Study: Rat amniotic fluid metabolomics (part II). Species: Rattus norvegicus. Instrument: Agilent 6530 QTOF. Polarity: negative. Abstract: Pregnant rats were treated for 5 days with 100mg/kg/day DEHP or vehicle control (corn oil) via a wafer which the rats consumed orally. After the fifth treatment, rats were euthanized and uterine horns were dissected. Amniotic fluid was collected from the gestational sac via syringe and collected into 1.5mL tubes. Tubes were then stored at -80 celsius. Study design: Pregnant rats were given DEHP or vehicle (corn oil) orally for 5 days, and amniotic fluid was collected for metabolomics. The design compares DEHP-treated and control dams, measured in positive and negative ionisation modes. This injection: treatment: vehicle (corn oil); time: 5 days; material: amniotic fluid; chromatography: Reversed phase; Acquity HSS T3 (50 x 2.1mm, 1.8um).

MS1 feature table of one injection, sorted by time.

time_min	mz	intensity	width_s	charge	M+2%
14.85	129.936	9.4e2	29	-	-
14.86	61.989	1.0e3	3	-	-
14.88	221.843	1.0e3	41	-	-
14.89	304.914	2.3e3	163	-	-
14.89	257.819	1.2e3	13	-	-
14.89	267.848	1.2e3	49	-	-
14.90	178.974	1.9e3	80	-	-
14.90	336.205	9.9e2	7	-	-
14.92	215.129	1.8e3	6	-	-
14.99	224.563	1.0e3	8	-	-
14.99	251.097	1.0e3	7	-	-
15.00	238.931	1.0e3	78	-	-
15.00	230.957	1.0e3	12	-	-
15.00	146.936	1.3e3	26	-	-
15.05	146.938	1.2e3	7	-	-
15.05	217.866	1.0e3	19	-	-
15.06	345.171	4.7e3	5	1	-
15.09	134.867	1.9e3	19	-	-
15.09	238.077	1.5e3	25	-	-
15.09	257.820	1.1e3	8	-	-
15.10	289.105	2.8e3	6	1	-
15.10	357.094	1.0e3	7	-	-
15.10	351.076	9.1e2	6	-	-
15.11	187.133	1.3e3	14	-	-
15.11	170.870	1.0e3	93	-	-
15.19	134.889	1.1e3	4	-	-
15.22	238.931	1.1e3	31	-	-
15.25	235.923	1.1e3	11	-	-
15.25	265.850	1.5e3	5	-	-
15.26	225.064	9.2e2	8	-	-
15.27	239.903	1.1e3	12	-	-
15.30	230.955	1.1e3	23	-	-
15.30	235.925	1.5e3	80	-	-
15.30	199.134	1.2e3	8	-	-
15.31	136.862	1.1e3	75	-	-
15.31	239.901	9.6e2	3	-	-
15.34	345.131	2.3e3	5	1	-
15.35	323.150	3.5e3	5	1	-
15.35	251.094	4.4e3	11	-	-
15.36	207.102	1.5e3	10	-	-
15.36	256.955	9.7e2	26	-	-
15.38	329.140	1.1e3	5	-	-
15.41	225.065	1.4e3	11	-	-
15.44	173.117	1.5e3	7	-	-
15.45	134.865	1.9e3	7	-	-
15.46	313.119	2.5e3	5	1	-
15.46	372.901	1.4e3	243	-	-
15.46	251.096	1.3e3	8	-	-
15.48	257.819	1.4e3	49	-	-
15.48	512.267	9.8e2	9	1	-
15.49	129.128	9.3e2	16	-	-
15.50	217.865	1.1e3	35	-	-
15.53	134.869	1.9e3	7	-	-
15.55	249.113	2.5e3	6	-	-
15.55	300.902	1.1e3	20	-	-
15.55	225.068	9.8e2	4	-	-
15.57	363.182	1.0e3	4	-	-
15.60	239.903	1.2e3	52	-	-
15.60	368.888	9.1e2	23	-	-
15.61	190.928	1.9e3	402	-	-
15.61	207.932	1.6e3	38	-	-
15.62	175.959	1.3e3	90	-	-
15.65	146.937	1.1e3	12	-	-
15.65	233.862	1.1e3	27	-	-
15.66	313.120	4.6e3	5	1	-
15.66	191.107	1.0e3	5	-	-
15.67	265.851	1.5e3	88	-	-
15.70	515.287	2.3e3	12	-	-
15.79	113.989	9.2e2	27	-	-
15.80	134.890	1.2e3	22	-	-
15.83	255.821	1.3e3	7	-	-
15.84	279.865	1.1e3	17	-	-
15.85	300.135	2.3e3	5	1	-
15.85	278.152	4.5e3	5	1	36
15.85	512.268	3.0e3	10	1	-
15.85	372.134	1.8e3	5	1	-
15.85	378.151	1.7e3	5	-	-
15.86	217.867	9.4e2	4	-	-
15.87	221.846	1.2e3	14	-	-
15.88	331.155	3.1e3	5	1	-
15.90	233.864	9.4e2	6	-	-
15.92	238.930	1.0e3	16	-	-
15.92	231.930	9.3e2	25	-	-
15.93	217.865	1.3e3	41	-	-
15.95	230.955	1.2e3	22	-	-
15.96	170.943	1.1e3	16	-	-
15.97	201.148	1.3e3	9	-	-
15.98	300.903	1.1e3	13	-	-
15.98	223.133	1.1e3	5	-	-
15.99	134.890	1.3e3	7	-	-
16.02	238.078	1.6e3	44	-	-
16.02	225.066	1.5e3	54	-	-
16.03	233.862	1.0e3	9	-	-
16.04	224.564	1.1e3	39	-	-
16.06	300.905	1.1e3	13	-	-
16.08	201.889	1.1e3	33	-	-
16.11	146.933	1.2e3	5	-	-
16.13	230.955	1.0e3	9	-	-
16.14	152.978	1.3e3	41	-	-
16.14	238.078	1.3e3	13	-	-
